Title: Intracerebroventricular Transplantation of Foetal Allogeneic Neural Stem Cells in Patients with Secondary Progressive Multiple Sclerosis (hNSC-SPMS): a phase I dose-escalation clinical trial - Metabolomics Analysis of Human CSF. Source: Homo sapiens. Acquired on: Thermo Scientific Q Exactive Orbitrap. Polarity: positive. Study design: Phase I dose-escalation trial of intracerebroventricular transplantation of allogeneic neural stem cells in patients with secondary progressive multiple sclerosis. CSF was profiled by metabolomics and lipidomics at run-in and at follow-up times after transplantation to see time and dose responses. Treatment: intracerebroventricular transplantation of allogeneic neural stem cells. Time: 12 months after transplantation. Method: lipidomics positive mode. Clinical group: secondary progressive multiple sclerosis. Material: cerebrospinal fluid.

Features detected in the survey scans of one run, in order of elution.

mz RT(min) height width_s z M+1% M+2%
804.8004 0.30 3.1e5 9 - - -
866.7536 0.30 3.0e5 7 - - -
946.7593 0.30 2.9e5 7 - - -
487.1093 0.30 2.8e5 22 - - -
780.7554 0.30 2.7e5 7 - - -
434.8035 0.30 2.7e5 7 - - -
600.8069 0.30 2.6e5 7 - - -
231.1204 0.30 2.4e5 9 - - -
542.8486 0.30 2.4e5 10 - - -
288.9803 0.30 2.3e5 11 - - -
458.8229 0.30 2.2e5 7 - - -
438.9709 0.30 2.2e5 12 - - -
886.8032 0.30 2.2e5 7 - - -
306.9065 0.30 2.2e5 7 - - -
240.8518 0.30 2.1e5 11 - - -
642.7082 0.30 2.0e5 7 - - -
578.9324 0.30 2.0e5 6 - - -
588.8277 0.30 1.9e5 7 - - -
516.8071 0.30 1.9e5 6 - - -
275.1464 0.30 1.9e5 9 - - -
622.8537 0.30 1.8e5 7 - - -
504.7439 0.30 1.8e5 7 - - -
576.7625 0.30 1.7e5 7 - - -
187.0579 0.30 1.5e5 6 - - -
912.8448 0.32 3.2e5 10 - - -
318.8608 0.32 3.2e5 11 - - -
210.0503 0.32 3.2e5 12 - - -
400.8898 0.32 3.1e5 12 - - -
273.0433 0.32 3.1e5 10 - - -
552.9159 0.32 2.8e5 11 - - -
154.0587 0.32 2.8e5 10 - - -
934.8927 0.32 2.7e5 10 - - -
832.8395 0.32 2.5e5 9 - - -
774.8808 0.32 2.5e5 9 - - -
910.8490 0.32 2.5e5 9 - - -
312.9882 0.32 2.5e5 11 - - -
482.9134 0.32 2.4e5 9 - - -
528.7885 0.32 2.4e5 10 - - -
666.7528 0.32 2.4e5 7 - - -
482.8672 0.32 2.3e5 11 - - -
152.0222 0.32 2.3e5 7 - - -
970.8045 0.32 2.1e5 7 - - -
207.0144 0.32 2.1e5 7 - - -
277.1049 0.32 1.9e5 7 - - -
624.8512 0.32 1.9e5 7 - - -
424.9547 0.32 1.7e5 5 - - -
413.0052 0.32 1.6e5 14 - - -
286.9433 0.32 1.5e5 7 - - -
165.0135 0.32 1.4e5 12 - - -
936.8895 0.34 3.1e5 9 - - -
690.7978 0.34 3.0e5 11 - - -
564.8957 0.34 2.7e5 10 - - -
606.7969 0.34 2.7e5 10 - - -
386.8294 0.34 2.6e5 12 - - -
520.9741 0.34 2.5e5 11 - - -
588.9609 0.34 2.4e5 10 - - -
389.0407 0.34 2.3e5 11 - - -
566.8931 0.34 2.3e5 11 - - -
355.0825 0.34 2.2e5 7 - - -
506.9119 0.34 2.1e5 11 - - -
402.8868 0.34 2.0e5 9 - - -
510.9456 0.34 1.8e5 9 - - -
508.9348 0.36 3.1e5 11 - - -
368.9464 0.36 3.1e5 6 - - -
426.9309 0.36 3.0e5 5 - - -
231.6636 0.36 2.9e5 7 - - -
384.8323 0.36 2.8e5 12 - - -
450.9495 0.36 2.8e5 6 - - -
616.9924 0.36 2.8e5 5 - - -
452.9862 0.36 2.5e5 6 - - -
844.9351 0.36 2.2e5 5 - - -
887.0449 0.36 1.9e5 6 - - -
530.8735 0.36 1.9e5 5 - - -
200.0407 0.36 1.4e5 9 - - -
382.9235 0.36 1.3e5 6 - - -
472.9397 0.38 3.2e5 5 - - -
694.9843 0.38 3.2e5 5 - - -
500.9919 0.38 3.1e5 6 - - -
561.1288 0.38 3.1e5 21 - - -
578.9607 0.38 3.0e5 5 - - -
222.1465 0.38 2.9e5 5 - - -
726.9355 0.38 2.8e5 5 - - -
702.8916 0.38 2.8e5 5 - - -
390.9366 0.38 2.8e5 5 - - -
784.8958 0.38 2.7e5 4 - - -
418.9887 0.38 2.6e5 6 - - -
286.8599 0.38 2.6e5 5 - - -
395.0276 0.38 2.5e5 6 - - -
582.9948 0.38 2.5e5 7 - - -
228.0217 0.38 2.5e5 10 - - -
184.9773 0.38 2.4e5 5 - - -
530.8982 0.38 2.3e5 5 - - -
805.0420 0.38 2.2e5 7 - - -
366.8663 0.38 2.2e5 5 - - -
636.9451 0.38 2.1e5 5 - - -
331.2087 0.38 2.1e5 4 - - -
664.9978 0.38 2.1e5 5 - - -
322.9704 0.38 2.1e5 5 - - -
408.7934 0.38 1.9e5 4 - - -
310.9047 0.38 1.8e5 5 - - -
328.9983 0.38 1.6e5 6 - - -
244.8707 0.38 1.6e5 7 - - -
218.9174 0.38 1.5e5 5 - - -
204.9675 0.38 1.3e5 6 - - -
336.9858 0.38 1.2e5 5 - - -
191.0766 0.40 3.0e5 14 - - -
341.0335 0.40 2.0e5 5 - - -
399.1776 0.40 1.8e5 9 - - -
287.0168 0.40 1.4e5 6 - - -
277.1770 0.40 1.4e5 5 - - -
200.0738 0.42 2.3e5 6 - - -
175.1189 0.42 2.1e5 16 - - -
441.2245 0.42 2.0e5 7 - - -
286.9963 0.42 1.4e5 20 - - -
423.2134 0.42 1.4e5 11 - - -
352.9680 0.42 1.4e5 10 - - -
222.0558 0.42 1.3e5 5 - - -
334.2349 0.42 1.3e5 6 - - -
204.9933 0.42 7.9e4 43 - - -
397.1408 0.42 7.4e4 7 - - -
501.0861 0.44 2.5e5 21 1 46 34
298.1777 0.44 2.4e5 5 - - -
649.1236 0.44 1.2e5 19 - - -
251.1807 0.44 9.2e4 10 - - -
489.2241 0.44 8.9e4 5 - - -
800.9500 0.44 5.0e4 5 - - -
598.9768 0.47 7.1e4 19 - - -
427.0675 0.47 6.8e4 14 - - -
578.1032 0.47 6.3e4 9 - - -
211.1691 0.47 3.7e4 9 - - -
228.1957 0.49 3.2e5 9 - - -
397.2007 0.49 2.7e5 5 - - -
295.1173 0.49 2.6e5 5 - - -
135.0802 0.49 2.1e5 5 - - -
739.0209 0.49 1.6e5 14 1 27 -
846.4415 0.49 1.4e5 4 - - -
457.1710 0.49 1.1e5 4 - - -
529.2910 0.49 9.8e4 8 - - -
516.9736 0.49 9.2e4 20 - - -
163.0752 0.49 8.3e4 6 - - -
180.9783 0.49 6.7e4 57 - - -
651.1220 0.49 6.4e4 9 - - -
331.9546 0.49 4.2e4 9 - - -
590.9926 0.51 1.3e5 20 - - -
488.3000 0.51 9.0e4 6 - - -
821.0234 0.51 8.7e4 10 - - -
680.9794 0.51 6.4e4 14 - - -
754.9979 0.51 6.3e4 11 - - -
516.3322 0.51 5.4e4 9 - - -
762.9825 0.51 5.1e4 11 - - -
304.0079 0.51 5.0e4 28 - - -
147.1127 0.51 4.6e4 24 - - -
903.0255 0.51 4.5e4 9 - - -
837.0009 0.51 4.3e4 9 - - -
844.9852 0.51 4.2e4 6 - - -
575.0157 0.53 3.2e5 18 1 30 -
288.0299 0.53 8.7e4 25 - - -
672.9954 0.53 8.0e4 15 - - -
271.2264 0.53 4.8e4 16 - - -
193.1586 0.53 3.7e4 8 - - -
508.9901 0.55 2.4e5 20 - - -
657.0184 0.55 2.0e5 16 1 29 -
353.0695 0.55 1.5e5 6 - - -
206.0273 0.55 1.5e5 47 - - -
222.0050 0.55 8.8e4 49 - - -
617.0044 0.55 5.8e4 14 - - -
154.0837 0.55 4.0e4 36 - - -
130.0863 0.55 2.8e4 13 - - -
228.2685 0.57 4.7e4 9 - - -
249.0080 0.57 2.4e4 5 - - -
415.0525 0.59 4.3e4 13 - - -
201.0632 0.59 2.5e4 8 - - -
426.9868 0.61 2.2e5 28 - - -
355.0279 0.61 1.3e5 9 - - -
298.1887 0.61 1.0e5 6 - - -
363.9547 0.61 9.3e4 34 - - -
452.9978 0.61 8.7e4 20 - - -
273.1363 0.61 7.5e4 5 - - -
225.1483 0.61 7.2e4 10 - - -
505.1986 0.61 3.9e4 10 - - -
335.1250 0.61 3.8e4 18 - - -
381.1666 0.61 3.1e4 8 - - -
569.1916 0.61 2.9e4 14 - - -
140.0681 0.61 2.8e4 6 - - -
230.1749 0.61 2.6e4 9 - - -
154.1199 0.61 2.5e4 11 - - -
429.0468 0.63 2.4e5 8 1 33 24
585.2702 0.63 6.1e4 5 - - -
183.0115 0.63 5.2e4 42 - - -
457.1984 0.63 3.8e4 8 - - -
286.0370 0.65 6.7e4 8 - - -
367.0411 0.65 6.6e4 5 - - -
535.0014 0.65 5.6e4 15 - - -
348.9898 0.65 5.5e4 5 - - -
391.0910 0.65 5.0e4 6 - - -
198.9890 0.65 4.1e4 38 - - -
487.2792 0.65 4.0e4 9 - - -
369.2619 0.65 3.2e4 6 - - -
288.9919 0.68 1.6e5 36 - - -
345.0464 0.68 1.4e5 6 - - -
